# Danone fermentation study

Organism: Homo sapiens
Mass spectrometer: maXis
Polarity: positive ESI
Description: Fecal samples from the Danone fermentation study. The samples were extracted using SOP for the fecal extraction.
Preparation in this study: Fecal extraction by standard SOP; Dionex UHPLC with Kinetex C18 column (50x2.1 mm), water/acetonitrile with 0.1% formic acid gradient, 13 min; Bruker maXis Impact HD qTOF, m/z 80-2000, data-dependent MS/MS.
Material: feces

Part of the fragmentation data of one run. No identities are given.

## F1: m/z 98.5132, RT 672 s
{"peak_mz": [74.952, 78.000, 87.004, 90.956, 93.007, 95.013, 96.009, 97.008], "y": [0.03, 0.05, 1.00, 0.02, 0.02, 0.08, 0.77, 0.12]}

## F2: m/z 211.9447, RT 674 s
{"peak_mz": [105.037, 149.059, 150.061, 162.009, 169.100, 170.912, 188.925, 193.931, 206.930, 208.939], "y": [0.35, 1.00, 0.17, 0.16, 0.12, 0.54, 0.32, 0.49, 0.15, 0.15]}

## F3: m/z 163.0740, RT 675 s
{"peak_mz": [85.028, 90.945, 105.034, 113.964, 119.973, 121.962, 135.991, 144.959, 153.954, 163.074], "y": [0.07, 0.07, 1.00, 0.11, 0.06, 0.06, 0.06, 0.09, 0.06, 0.83]}

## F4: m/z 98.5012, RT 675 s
{"peak_mz": [78.000, 80.971, 87.004, 90.948, 95.010, 96.010], "y": [0.08, 0.04, 1.00, 0.11, 0.03, 0.67]}

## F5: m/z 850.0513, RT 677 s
{"peak_mz": [176.998, 248.918, 704.926, 757.554, 764.904, 806.291, 808.000, 809.001, 809.984, 850.044], "y": [0.09, 0.08, 0.12, 0.09, 0.10, 0.09, 1.00, 0.25, 0.10, 0.23]}

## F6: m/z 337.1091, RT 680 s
{"peak_mz": [98.985, 231.907, 268.896, 285.898, 291.134, 308.910, 312.836, 315.206, 330.845, 337.105], "y": [0.06, 0.02, 0.02, 0.02, 0.02, 0.02, 0.08, 0.02, 0.18, 1.00]}

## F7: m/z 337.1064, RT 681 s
{"peak_mz": [98.983, 250.863, 256.921, 270.857, 312.833, 313.834, 326.354, 330.847, 332.879, 337.105], "y": [0.04, 0.02, 0.01, 0.01, 0.02, 0.01, 0.01, 0.12, 0.02, 1.00]}

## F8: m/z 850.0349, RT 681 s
{"peak_mz": [163.071, 337.115, 537.001, 640.008, 673.992, 677.992, 695.994, 807.996, 809.003, 850.036], "y": [0.12, 0.13, 0.10, 0.10, 0.11, 0.10, 0.17, 1.00, 0.23, 0.41]}

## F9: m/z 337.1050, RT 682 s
{"peak_mz": [98.981, 232.867, 250.884, 295.877, 308.915, 312.840, 314.874, 330.845, 332.849, 337.105], "y": [0.04, 0.02, 0.04, 0.03, 0.02, 0.04, 0.03, 0.14, 0.04, 1.00]}

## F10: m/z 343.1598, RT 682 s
{"peak_mz": [105.034, 131.092, 163.074, 164.080, 192.869, 204.924, 255.859, 264.885, 279.877, 330.341], "y": [0.35, 0.05, 1.00, 0.13, 0.04, 0.04, 0.05, 0.05, 0.05, 0.06]}

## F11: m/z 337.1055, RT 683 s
{"peak_mz": [98.984, 250.879, 251.861, 285.892, 289.903, 312.838, 330.807, 330.848, 332.886, 337.104], "y": [0.03, 0.04, 0.01, 0.02, 0.02, 0.03, 0.02, 0.11, 0.02, 1.00]}

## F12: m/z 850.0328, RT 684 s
{"peak_mz": [359.944, 431.952, 523.965, 543.966, 563.962, 693.994, 739.614, 808.004, 809.007, 850.044], "y": [0.07, 0.07, 0.07, 0.12, 0.08, 0.11, 0.16, 1.00, 0.20, 0.24]}

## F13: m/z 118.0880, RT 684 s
{"peak_mz": [90.949, 112.976, 118.087], "y": [0.06, 0.06, 1.00]}

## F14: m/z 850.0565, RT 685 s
{"peak_mz": [146.059, 154.997, 472.830, 480.151, 563.983, 675.971, 677.988, 807.891, 807.998, 808.999], "y": [0.08, 0.08, 0.10, 0.09, 0.08, 0.10, 0.11, 0.09, 1.00, 0.20]}

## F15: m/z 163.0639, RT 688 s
{"peak_mz": [97.968, 105.033, 117.075, 118.963, 132.977, 135.971, 145.929, 152.037, 159.976], "y": [0.10, 1.00, 0.07, 0.09, 0.09, 0.07, 0.06, 0.10, 0.16]}

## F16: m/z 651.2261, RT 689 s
{"peak_mz": [105.033, 163.078, 185.083, 337.054, 337.106, 338.073, 338.110, 339.121, 468.766, 475.803], "y": [0.11, 0.08, 0.13, 0.08, 1.00, 0.10, 0.34, 0.10, 0.11, 0.10]}

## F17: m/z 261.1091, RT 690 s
{"peak_mz": [136.927, 149.064, 170.912, 171.107, 213.980, 226.134, 238.932, 246.918, 258.908, 261.111], "y": [0.11, 0.10, 0.11, 0.09, 0.10, 0.14, 0.09, 0.10, 0.13, 1.00]}

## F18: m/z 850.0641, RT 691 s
{"peak_mz": [175.984, 217.965, 233.983, 299.941, 320.929, 397.399, 675.996, 807.999, 808.997, 841.892], "y": [0.09, 0.09, 0.09, 0.10, 0.09, 0.10, 0.17, 1.00, 0.10, 0.11]}

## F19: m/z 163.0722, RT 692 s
{"peak_mz": [84.957, 105.034, 113.945, 115.962, 117.981, 163.075], "y": [0.04, 0.48, 0.05, 0.05, 0.14, 1.00]}

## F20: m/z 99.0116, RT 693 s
{"peak_mz": [77.997, 82.999, 87.003, 96.007], "y": [0.21, 0.23, 0.54, 1.00]}

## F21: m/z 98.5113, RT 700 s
{"peak_mz": [80.974, 87.006, 90.949, 96.009], "y": [0.13, 1.00, 0.12, 0.98]}

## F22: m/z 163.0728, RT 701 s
{"peak_mz": [98.012, 105.035, 106.035, 113.962, 134.058, 136.935, 138.998, 139.984, 163.075], "y": [0.09, 0.55, 0.12, 0.07, 0.05, 0.05, 0.06, 0.09, 1.00]}

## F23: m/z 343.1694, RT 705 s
{"peak_mz": [87.045, 105.033, 149.059, 160.994, 163.043, 163.076, 164.080, 165.086, 239.004, 319.086], "y": [0.03, 0.30, 0.05, 0.04, 0.03, 1.00, 0.11, 0.03, 0.04, 0.06]}

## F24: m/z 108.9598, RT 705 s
{"peak_mz": [77.999, 86.004, 87.004, 96.011], "y": [0.17, 0.14, 0.60, 1.00]}

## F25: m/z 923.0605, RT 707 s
{"peak_mz": [247.933, 319.936, 321.930, 339.941, 453.950, 565.965, 677.976, 678.972, 789.991, 790.996], "y": [0.31, 0.12, 0.22, 0.11, 0.18, 0.32, 0.60, 0.10, 1.00, 0.19]}

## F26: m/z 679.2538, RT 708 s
{"peak_mz": [163.077, 329.157, 332.343, 337.002, 337.106, 338.111, 365.136, 366.138, 420.800, 621.324], "y": [0.11, 0.14, 0.09, 0.10, 0.63, 0.22, 1.00, 0.43, 0.12, 0.14]}

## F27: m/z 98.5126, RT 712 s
{"peak_mz": [77.999, 87.005, 88.006, 96.005], "y": [0.28, 1.00, 0.29, 0.25]}

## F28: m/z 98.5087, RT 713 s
{"peak_mz": [87.006, 90.948, 96.010], "y": [0.30, 0.34, 1.00]}

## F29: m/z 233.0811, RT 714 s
{"peak_mz": [105.031, 190.960, 193.929, 197.012, 209.062, 210.934, 211.944, 215.024, 230.948, 233.079], "y": [0.07, 0.07, 0.08, 0.12, 0.07, 0.12, 0.08, 0.14, 0.07, 1.00]}

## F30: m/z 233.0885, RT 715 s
{"peak_mz": [105.027, 150.106, 176.942, 188.926, 196.917, 209.069, 210.913, 211.938, 212.883, 212.964], "y": [0.29, 0.21, 0.27, 1.00, 0.20, 0.76, 0.27, 0.65, 0.36, 0.21]}

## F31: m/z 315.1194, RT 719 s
{"peak_mz": [105.034, 149.060, 150.062, 270.928], "y": [0.11, 1.00, 0.14, 0.01]}

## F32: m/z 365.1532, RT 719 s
{"peak_mz": [105.032, 195.013, 245.056, 289.851, 302.888, 333.863, 341.895, 342.814, 343.851, 351.957], "y": [1.00, 0.45, 0.47, 0.64, 0.51, 0.43, 0.72, 0.57, 0.47, 0.62]}

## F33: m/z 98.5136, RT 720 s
{"peak_mz": [87.005, 96.009], "y": [1.00, 0.73]}

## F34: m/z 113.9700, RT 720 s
{"peak_mz": [89.998, 90.948, 100.945, 108.943, 108.959, 111.967], "y": [0.08, 1.00, 0.14, 0.05, 0.18, 0.05]}

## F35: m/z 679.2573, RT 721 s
{"peak_mz": [337.056, 337.104, 365.093, 365.137, 366.145, 367.130, 420.724, 451.042, 499.795, 562.285], "y": [0.11, 0.36, 0.18, 1.00, 0.20, 0.09, 0.09, 0.09, 0.10, 0.11]}

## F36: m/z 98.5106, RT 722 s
{"peak_mz": [80.972, 85.022, 87.003, 96.010], "y": [0.09, 0.15, 1.00, 0.49]}

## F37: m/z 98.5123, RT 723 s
{"peak_mz": [78.999, 87.004, 96.010], "y": [0.12, 1.00, 0.59]}

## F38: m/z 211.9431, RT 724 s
{"peak_mz": [84.961, 105.034, 133.089, 136.931, 149.059, 150.060, 151.111, 187.929, 188.923, 193.931], "y": [0.04, 0.31, 0.03, 0.04, 1.00, 0.05, 0.04, 0.06, 0.05, 0.08]}

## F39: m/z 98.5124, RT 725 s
{"peak_mz": [87.004, 95.013, 96.009], "y": [1.00, 0.20, 0.73]}

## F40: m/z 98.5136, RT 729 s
{"peak_mz": [76.944, 86.009, 87.004, 87.040, 95.987, 96.008], "y": [0.18, 0.29, 1.00, 0.13, 0.16, 0.95]}

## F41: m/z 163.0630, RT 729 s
{"peak_mz": [77.039, 84.959, 105.016, 105.032, 118.943, 129.970, 145.953, 160.069], "y": [0.25, 0.39, 0.19, 1.00, 0.22, 0.27, 0.25, 0.29]}

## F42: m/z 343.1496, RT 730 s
{"peak_mz": [95.051, 105.035, 106.038, 163.076, 164.081, 165.019, 295.974, 308.267, 310.867, 325.186], "y": [0.02, 0.23, 0.02, 1.00, 0.17, 0.02, 0.03, 0.02, 0.02, 0.03]}

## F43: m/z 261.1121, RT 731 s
{"peak_mz": [154.911, 160.963, 185.046, 197.011, 199.066, 214.932, 221.036, 233.936, 249.048], "y": [0.41, 1.00, 0.51, 0.46, 0.44, 0.69, 0.72, 0.85, 0.77]}

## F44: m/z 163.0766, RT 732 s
{"peak_mz": [105.033, 106.036, 117.978, 119.979, 129.984, 163.075], "y": [0.60, 0.06, 0.07, 0.07, 0.09, 1.00]}

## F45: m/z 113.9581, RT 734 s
{"peak_mz": [90.947, 90.985, 100.010, 100.944, 108.960], "y": [1.00, 0.07, 0.08, 0.09, 0.23]}

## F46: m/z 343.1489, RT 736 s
{"peak_mz": [105.004, 105.033, 106.039, 163.076, 164.049, 164.079, 221.115, 296.097, 300.041, 302.370], "y": [0.03, 0.39, 0.05, 1.00, 0.04, 0.13, 0.03, 0.04, 0.05, 0.03]}

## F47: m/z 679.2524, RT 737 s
{"peak_mz": [149.060, 275.945, 337.102, 338.104, 365.136, 366.140, 386.818, 533.538, 622.071, 637.538], "y": [0.06, 0.06, 0.54, 0.06, 1.00, 0.25, 0.07, 0.06, 0.06, 0.07]}

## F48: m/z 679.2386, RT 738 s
{"peak_mz": [149.063, 190.157, 209.139, 337.104, 338.110, 365.098, 365.137, 366.143, 459.089, 633.046], "y": [0.15, 0.10, 0.10, 0.53, 0.11, 0.11, 1.00, 0.28, 0.08, 0.07]}

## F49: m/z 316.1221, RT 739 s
{"peak_mz": [105.033, 149.060, 150.064, 151.066, 268.896, 285.889], "y": [0.11, 1.00, 0.11, 0.01, 0.01, 0.02]}

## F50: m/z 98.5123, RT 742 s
{"peak_mz": [77.998, 80.972, 87.004], "y": [0.15, 0.10, 1.00]}

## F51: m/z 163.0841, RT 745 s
{"peak_mz": [98.987, 105.033, 115.952, 126.971, 139.979, 140.008], "y": [0.12, 1.00, 0.16, 0.11, 0.18, 0.20]}

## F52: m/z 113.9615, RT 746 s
{"peak_mz": [89.949, 90.947, 90.985, 95.049, 100.945, 108.960, 113.963], "y": [0.09, 0.70, 0.15, 0.07, 0.08, 0.17, 1.00]}

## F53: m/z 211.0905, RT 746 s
{"peak_mz": [77.040, 99.046, 105.034, 149.059, 150.039, 150.064, 160.913, 169.115, 175.120, 193.122], "y": [0.06, 0.07, 0.43, 1.00, 0.09, 0.17, 0.07, 0.06, 0.10, 0.08]}

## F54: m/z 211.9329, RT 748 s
{"peak_mz": [105.033, 142.976, 149.060, 150.066, 151.062, 168.993, 170.061, 178.997, 180.893, 207.143], "y": [0.51, 0.05, 1.00, 0.18, 0.06, 0.05, 0.04, 0.04, 0.05, 0.05]}

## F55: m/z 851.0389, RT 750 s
{"peak_mz": [175.990, 233.086, 405.021, 540.639, 654.302, 660.316, 675.989, 683.612, 808.004, 809.040], "y": [0.15, 0.12, 0.11, 0.09, 0.12, 0.12, 0.11, 0.10, 1.00, 0.17]}

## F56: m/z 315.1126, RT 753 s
{"peak_mz": [105.033, 149.060, 150.064, 151.066, 268.891, 291.904, 313.261], "y": [0.11, 1.00, 0.11, 0.02, 0.01, 0.01, 0.01]}

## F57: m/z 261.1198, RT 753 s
{"peak_mz": [105.038, 167.143, 175.054, 206.922, 218.927, 226.000, 234.068, 237.071, 243.058, 245.035], "y": [1.00, 0.56, 0.51, 0.53, 0.53, 0.63, 0.56, 0.53, 0.58, 0.63]}

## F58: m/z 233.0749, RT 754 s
{"peak_mz": [105.034, 131.974, 156.016, 188.032, 194.905, 197.013, 199.963, 209.065, 218.069, 221.076], "y": [1.00, 0.24, 0.33, 0.37, 0.26, 0.63, 0.27, 0.97, 0.57, 0.29]}

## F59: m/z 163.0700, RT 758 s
{"peak_mz": [105.032, 106.034, 106.941, 117.980, 139.983, 143.997, 160.021], "y": [1.00, 0.11, 0.11, 0.12, 0.33, 0.22, 0.09]}

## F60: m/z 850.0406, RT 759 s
{"peak_mz": [248.916, 584.015, 606.113, 653.360, 675.988, 678.859, 695.988, 808.000, 809.013, 850.053], "y": [0.12, 0.13, 0.10, 0.09, 0.16, 0.10, 0.16, 1.00, 0.44, 0.30]}

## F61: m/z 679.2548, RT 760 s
{"peak_mz": [243.099, 337.023, 337.103, 338.109, 339.111, 365.135, 366.139, 380.885, 520.730, 596.819], "y": [0.05, 0.07, 0.43, 0.17, 0.05, 1.00, 0.26, 0.05, 0.07, 0.07]}

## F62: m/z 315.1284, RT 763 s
{"peak_mz": [105.032, 106.030, 149.060, 150.063, 188.927, 220.911, 268.892, 287.888], "y": [0.11, 0.02, 1.00, 0.10, 0.01, 0.01, 0.01, 0.01]}

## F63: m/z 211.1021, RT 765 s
{"peak_mz": [77.028, 105.034, 106.040, 125.090, 143.999, 149.060, 150.067, 171.056, 183.003, 195.963], "y": [0.06, 0.64, 0.09, 0.07, 0.04, 1.00, 0.13, 0.04, 0.05, 0.05]}

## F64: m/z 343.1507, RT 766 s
{"peak_mz": [105.033, 106.039, 125.100, 163.040, 163.075, 164.079, 286.064, 299.034, 308.360, 336.863], "y": [0.31, 0.03, 0.03, 0.03, 1.00, 0.19, 0.03, 0.03, 0.03, 0.04]}

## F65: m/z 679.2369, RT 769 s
{"peak_mz": [149.057, 337.111, 338.101, 364.129, 365.068, 365.137, 366.139, 400.999, 497.133, 636.691], "y": [0.08, 0.30, 0.09, 0.06, 0.06, 1.00, 0.44, 0.05, 0.05, 0.05]}

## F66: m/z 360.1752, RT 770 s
{"peak_mz": [105.033, 156.066, 163.030, 163.076, 164.081, 165.091, 283.894, 332.946, 334.854, 337.939], "y": [0.13, 0.06, 0.08, 1.00, 0.21, 0.08, 0.06, 0.07, 0.07, 0.08]}

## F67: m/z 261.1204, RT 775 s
{"peak_mz": [118.919, 192.003, 201.085, 208.142, 228.981, 239.934, 245.085, 249.056, 251.911, 257.951], "y": [0.62, 0.59, 1.00, 0.88, 0.78, 0.66, 0.56, 0.69, 0.72, 0.94]}

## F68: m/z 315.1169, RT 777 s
{"peak_mz": [105.034, 149.060, 150.064, 151.064, 187.029, 234.905, 270.927], "y": [0.12, 1.00, 0.12, 0.01, 0.01, 0.01, 0.01]}

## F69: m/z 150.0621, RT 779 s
{"peak_mz": [105.032, 122.016, 126.973, 150.062], "y": [0.58, 0.12, 0.11, 1.00]}

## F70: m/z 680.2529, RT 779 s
{"peak_mz": [149.068, 190.068, 227.175, 256.252, 281.168, 337.104, 338.120, 339.108, 365.136, 366.136], "y": [0.06, 0.05, 0.05, 0.05, 0.06, 0.65, 0.06, 0.05, 1.00, 0.20]}
